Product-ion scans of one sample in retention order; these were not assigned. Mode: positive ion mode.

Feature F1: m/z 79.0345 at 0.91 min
61.0109 : 347, 62.0187 : 79, 62.9901 : 36, 63.9979 : 1000

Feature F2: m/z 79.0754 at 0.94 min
61.0108 : 342, 62.0187 : 83, 62.9901 : 35, 63.9979 : 1000

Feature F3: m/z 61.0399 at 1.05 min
61.0109 : 314, 61.0287 : 249, 61.0399 : 1000, 61.0651 : 215, 61.0844 : 193

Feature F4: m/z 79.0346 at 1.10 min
61.0109 : 342, 62.0187 : 82, 62.9901 : 34, 63.9979 : 1000

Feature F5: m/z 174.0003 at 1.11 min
80.9451 : 11, 81.9528 : 10, 112.0476 : 11, 116.9664 : 142, 117.9663 : 56, 118.0652 : 13, 130.9820 : 84, 131.9535 : 77, 131.9817 : 69, 132.0809 : 58, 144.9977 : 34, 145.9972 : 76, 156.0737 : 18, 157.9971 : 46, 159.0135 : 149, 159.1045 : 13, 159.9850 : 121, 160.0138 : 1000

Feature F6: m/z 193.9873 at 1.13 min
58.0655 : 493, 65.0730 : 327, 97.1016 : 374, 98.0604 : 413, 108.0000 : 333, 124.1122 : 433, 127.9507 : 348, 135.0440 : 811, 135.1534 : 413, 138.1283 : 961, 149.0603 : 1000, 152.1075 : 610, 166.1232 : 987, 179.1383 : 397

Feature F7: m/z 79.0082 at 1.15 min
61.0109 : 334, 62.0187 : 84, 62.9901 : 34, 63.9979 : 1000

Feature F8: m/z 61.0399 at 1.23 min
61.0109 : 277, 61.0287 : 229, 61.0399 : 1000, 61.0651 : 226, 61.0844 : 199

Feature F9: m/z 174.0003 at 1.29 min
80.9452 : 12, 112.0477 : 14, 116.9664 : 145, 117.9663 : 50, 130.9821 : 88, 131.9535 : 63, 131.9817 : 83, 132.0810 : 56, 144.9977 : 34, 145.9972 : 76, 156.0737 : 13, 157.9971 : 47, 159.0135 : 156, 159.1048 : 11, 159.9851 : 116, 160.0139 : 1000

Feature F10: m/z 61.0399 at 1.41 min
61.0109 : 263, 61.0287 : 223, 61.0399 : 1000, 61.0650 : 205, 61.0844 : 178

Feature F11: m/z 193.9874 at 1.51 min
55.0752 : 297, 124.1123 : 526, 135.0445 : 1000, 138.1281 : 648, 149.0921 : 290, 161.9537 : 363, 162.0304 : 675, 166.1228 : 902

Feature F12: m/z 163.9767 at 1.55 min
87.9935 : 17, 99.9352 : 15, 103.0243 : 33, 104.0192 : 19, 104.0248 : 140, 105.0034 : 13, 105.9351 : 40, 106.0042 : 32, 114.0039 : 39, 117.9460 : 34, 118.0348 : 24, 121.0348 : 41, 122.0353 : 212, 123.9456 : 36, 131.0191 : 65, 132.0142 : 202, 132.0199 : 707, 132.0505 : 40, 135.9562 : 24, 136.0274 : 23, 136.0455 : 20, 136.0757 : 15, 146.0300 : 86, 146.0360 : 19, 149.0297 : 79, 149.9609 : 17, 150.0307 : 1000, 150.0607 : 27

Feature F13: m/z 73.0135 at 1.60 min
53.0026 : 19, 53.0389 : 39, 53.1601 : 13, 55.0545 : 1000, 57.0337 : 12, 57.7478 : 13, 58.0416 : 44, 58.9611 : 25, 58.9980 : 75, 70.9979 : 30

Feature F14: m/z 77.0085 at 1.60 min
55.5428 : 18, 56.9651 : 38, 57.3430 : 16, 58.9611 : 115, 58.9981 : 1000, 61.4520 : 16, 73.0135 : 33, 74.0272 : 16, 77.0085 : 876

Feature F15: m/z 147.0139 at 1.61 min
56.9651 : 90, 68.9824 : 12, 84.9599 : 1000, 86.9929 : 43, 91.0544 : 17, 100.9912 : 40, 102.9705 : 169, 105.0035 : 79, 105.0700 : 11, 119.0016 : 167, 119.0191 : 33, 119.0303 : 10, 119.0857 : 31, 120.9810 : 44, 123.0139 : 20, 132.9981 : 19, 137.0120 : 684

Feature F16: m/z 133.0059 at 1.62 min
58.9981 : 27, 60.0028 : 32, 68.9823 : 1000, 70.9978 : 26, 73.0136 : 54, 86.9929 : 778, 91.0244 : 56, 101.0086 : 335, 104.9079 : 187, 105.0034 : 285, 119.0191 : 738

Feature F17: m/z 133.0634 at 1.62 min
58.9980 : 16, 68.9823 : 281, 73.0135 : 21, 77.0084 : 20, 86.9928 : 556, 91.0241 : 97, 101.0085 : 131, 104.9080 : 169, 105.0034 : 1000, 105.0699 : 12, 107.0009 : 19, 109.0347 : 36, 119.0190 : 910, 119.8950 : 14, 123.0139 : 200, 123.0321 : 33, 133.0648 : 13

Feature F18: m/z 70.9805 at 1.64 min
56.9651 : 1000, 70.9806 : 335

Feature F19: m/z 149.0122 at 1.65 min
84.9599 : 912, 121.0287 : 1000, 121.0396 : 388, 130.9070 : 463, 139.0088 : 380, 141.9667 : 373

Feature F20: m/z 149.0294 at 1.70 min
74.0052 : 198, 84.9598 : 1000, 121.0286 : 856, 134.9992 : 204, 139.0092 : 344

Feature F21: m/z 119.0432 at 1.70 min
58.9980 : 12, 68.9823 : 1000, 70.9979 : 28, 73.0136 : 52, 86.9929 : 745, 91.0242 : 45, 101.0086 : 156, 105.0035 : 295

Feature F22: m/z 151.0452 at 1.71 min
68.9823 : 213, 73.0136 : 23, 86.9928 : 161, 91.0241 : 19, 101.0085 : 478, 105.0035 : 60, 119.0191 : 1000, 132.9029 : 12, 133.0347 : 22, 137.0297 : 105

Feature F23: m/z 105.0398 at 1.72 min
58.9980 : 37, 68.9823 : 1000, 70.9979 : 78, 73.0136 : 31, 77.0085 : 19, 86.9929 : 865, 89.0085 : 36, 91.0242 : 42, 96.9886 : 13, 101.0085 : 17

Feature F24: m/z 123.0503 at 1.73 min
68.9823 : 540, 86.9642 : 14, 86.9929 : 1000, 101.0084 : 14, 105.0035 : 641, 110.9469 : 13, 119.0192 : 14

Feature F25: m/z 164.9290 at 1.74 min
68.9823 : 102, 73.0136 : 12, 84.9598 : 13, 86.9928 : 91, 91.0242 : 12, 101.0086 : 363, 105.0035 : 47, 114.9878 : 13, 119.0191 : 1000, 132.9029 : 70, 132.9983 : 39, 133.0167 : 14, 133.0347 : 34, 137.0297 : 130, 146.9965 : 12, 151.0087 : 15

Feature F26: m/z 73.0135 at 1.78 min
50.5629 : 35, 55.0545 : 1000, 58.0417 : 64, 58.9611 : 101, 58.9981 : 217, 62.4475 : 36, 69.3937 : 34, 70.9980 : 132

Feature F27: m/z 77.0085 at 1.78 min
56.9651 : 82, 58.9611 : 187, 58.9981 : 1000, 59.3713 : 21, 62.7685 : 13, 66.7714 : 17, 73.3347 : 14, 77.0085 : 871

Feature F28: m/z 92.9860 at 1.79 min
53.0389 : 11, 56.9651 : 1000, 60.9579 : 35, 60.9956 : 140, 64.9549 : 79, 70.9805 : 19, 72.9955 : 99, 74.9755 : 14, 75.0110 : 12, 79.0061 : 163, 79.9422 : 10, 91.0061 : 85, 91.0544 : 40

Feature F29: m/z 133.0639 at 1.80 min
50.8956 : 59, 68.9823 : 1000, 72.9826 : 65, 73.0137 : 94, 73.0623 : 48, 73.0818 : 47, 74.9296 : 51, 86.9929 : 770, 101.0086 : 324, 104.9080 : 279, 105.0036 : 284, 119.0192 : 771, 119.8954 : 63

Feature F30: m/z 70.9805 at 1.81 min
56.9651 : 1000, 70.9806 : 309

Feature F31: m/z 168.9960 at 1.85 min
53.9095 : 21, 81.9117 : 25, 84.9599 : 59, 86.9560 : 54, 86.9643 : 26, 89.0145 : 24, 104.9636 : 25, 109.0648 : 35, 132.9029 : 1000, 136.9965 : 28, 137.0119 : 140, 138.1776 : 25, 138.9915 : 29, 140.9888 : 97, 141.0067 : 34, 147.9971 : 58, 150.9136 : 104, 151.0843 : 50, 154.9077 : 56, 155.0224 : 98, 155.0293 : 31

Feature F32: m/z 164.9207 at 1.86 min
62.9819 : 9, 68.9823 : 18, 86.9928 : 36, 91.0242 : 7, 101.0085 : 72, 105.0034 : 54, 119.0191 : 495, 123.0139 : 11, 132.9029 : 36, 132.9984 : 17, 133.0347 : 22, 137.0297 : 123, 151.0090 : 15, 151.0452 : 5, 164.9207 : 1000

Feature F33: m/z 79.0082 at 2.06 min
61.0108 : 338, 62.0187 : 83, 62.9901 : 36, 63.9979 : 1000

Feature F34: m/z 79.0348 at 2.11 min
61.0109 : 349, 62.0187 : 87, 62.9901 : 37, 63.9979 : 1000

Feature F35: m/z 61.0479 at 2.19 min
61.0110 : 20, 61.0401 : 325, 61.0417 : 140, 61.0479 : 1000, 61.0843 : 11

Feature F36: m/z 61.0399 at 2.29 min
61.0109 : 148, 61.0400 : 648, 61.0416 : 145, 61.0479 : 1000, 61.0843 : 59

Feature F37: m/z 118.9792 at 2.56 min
56.9425 : 27, 58.0655 : 13, 59.0687 : 12, 59.0733 : 11, 59.9305 : 12, 60.0445 : 14, 60.0766 : 12, 62.0602 : 11, 68.9822 : 27, 72.9372 : 32, 79.0543 : 24, 86.0968 : 11, 86.9929 : 39, 87.1000 : 54, 90.9479 : 56, 91.0545 : 1000, 101.0795 : 11, 102.9479 : 18, 103.0544 : 14, 104.0620 : 13, 104.9635 : 76, 105.0035 : 98, 108.9585 : 19, 117.0703 : 44

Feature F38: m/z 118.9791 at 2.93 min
56.9425 : 42, 68.9823 : 20, 72.9373 : 55, 74.9529 : 12, 79.0543 : 26, 86.9928 : 51, 90.9479 : 100, 91.0544 : 1000, 102.9479 : 20, 103.0544 : 16, 104.0620 : 14, 104.9636 : 128, 105.0035 : 88, 108.9587 : 20, 117.0701 : 38

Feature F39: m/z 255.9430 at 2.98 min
60.0445 : 796, 90.9917 : 754, 114.1540 : 882, 135.8936 : 844, 135.9678 : 944, 156.0762 : 1000, 165.8248 : 839, 181.9729 : 992, 213.2516 : 792

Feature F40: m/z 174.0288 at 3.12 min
80.9452 : 16, 81.9530 : 12, 112.0477 : 10, 116.9663 : 173, 117.9663 : 48, 118.0653 : 12, 130.9820 : 101, 131.9535 : 88, 131.9817 : 78, 132.0810 : 61, 144.9977 : 35, 145.0890 : 10, 145.9971 : 82, 155.9823 : 11, 156.0734 : 14, 157.9970 : 46, 159.0134 : 160, 159.1046 : 13, 159.9849 : 132, 160.0137 : 1000, 174.0288 : 28

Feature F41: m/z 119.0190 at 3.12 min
56.9425 : 50, 65.0387 : 15, 68.9823 : 22, 72.9373 : 58, 74.9529 : 23, 79.0543 : 31, 86.9928 : 44, 90.9479 : 106, 91.0544 : 1000, 102.9478 : 35, 103.0544 : 13, 104.0623 : 12, 104.9636 : 148, 105.0036 : 72, 108.9585 : 33, 117.0700 : 36, 119.0192 : 29

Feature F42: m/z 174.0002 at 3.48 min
80.9452 : 18, 116.9663 : 142, 117.9662 : 55, 118.0652 : 11, 130.9820 : 91, 131.9534 : 70, 131.9816 : 80, 132.0810 : 64, 144.9977 : 29, 145.0888 : 11, 145.9970 : 78, 156.0738 : 14, 157.9980 : 44, 159.0134 : 169, 159.1046 : 14, 159.9848 : 106, 160.0137 : 1000

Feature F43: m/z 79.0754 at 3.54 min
61.0108 : 347, 62.0187 : 85, 62.9901 : 37, 63.9979 : 1000

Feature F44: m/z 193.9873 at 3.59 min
58.0653 : 529, 82.0655 : 337, 122.0707 : 277, 124.1124 : 335, 132.0803 : 350, 135.0442 : 1000, 135.0918 : 985, 138.0923 : 323, 138.1279 : 640, 149.0602 : 631, 166.0497 : 311, 166.0859 : 320, 166.1228 : 481, 176.0701 : 392, 176.0823 : 317, 176.1068 : 423, 176.1147 : 277, 179.0949 : 267

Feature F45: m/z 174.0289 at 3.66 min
80.9451 : 15, 112.0477 : 10, 116.9664 : 153, 117.9663 : 53, 130.9821 : 87, 131.9535 : 78, 131.9818 : 73, 132.0810 : 50, 144.9977 : 34, 145.0889 : 10, 145.9971 : 79, 155.9824 : 10, 156.0740 : 15, 157.9970 : 41, 159.0135 : 143, 159.1048 : 12, 159.9850 : 119, 160.0139 : 1000, 174.0288 : 28

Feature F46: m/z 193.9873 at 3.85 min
57.0507 : 341, 58.0654 : 298, 59.0441 : 299, 88.0570 : 283, 97.1012 : 385, 105.1397 : 292, 124.1121 : 253, 135.0442 : 1000, 138.1282 : 304, 152.0509 : 272, 166.1226 : 718, 166.1300 : 356, 176.1072 : 413

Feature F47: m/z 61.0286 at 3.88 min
61.0109 : 242, 61.0287 : 224, 61.0399 : 1000, 61.0480 : 145, 61.0650 : 207, 61.0843 : 138

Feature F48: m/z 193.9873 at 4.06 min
55.0773 : 319, 57.0375 : 324, 72.9690 : 334, 81.0701 : 684, 97.1015 : 526, 111.9894 : 365, 135.0443 : 1000, 138.1283 : 823, 149.0601 : 586, 152.1070 : 500, 156.8149 : 345, 166.1228 : 569, 176.1076 : 606

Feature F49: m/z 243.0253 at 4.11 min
180.0632 : 1000, 197.0898 : 288

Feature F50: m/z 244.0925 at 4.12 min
180.0634 : 210, 181.0662 : 1000, 197.0899 : 45, 198.0934 : 260

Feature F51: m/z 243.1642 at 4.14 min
180.0632 : 1000, 197.0898 : 282

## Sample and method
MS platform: Q Exactive HF
Study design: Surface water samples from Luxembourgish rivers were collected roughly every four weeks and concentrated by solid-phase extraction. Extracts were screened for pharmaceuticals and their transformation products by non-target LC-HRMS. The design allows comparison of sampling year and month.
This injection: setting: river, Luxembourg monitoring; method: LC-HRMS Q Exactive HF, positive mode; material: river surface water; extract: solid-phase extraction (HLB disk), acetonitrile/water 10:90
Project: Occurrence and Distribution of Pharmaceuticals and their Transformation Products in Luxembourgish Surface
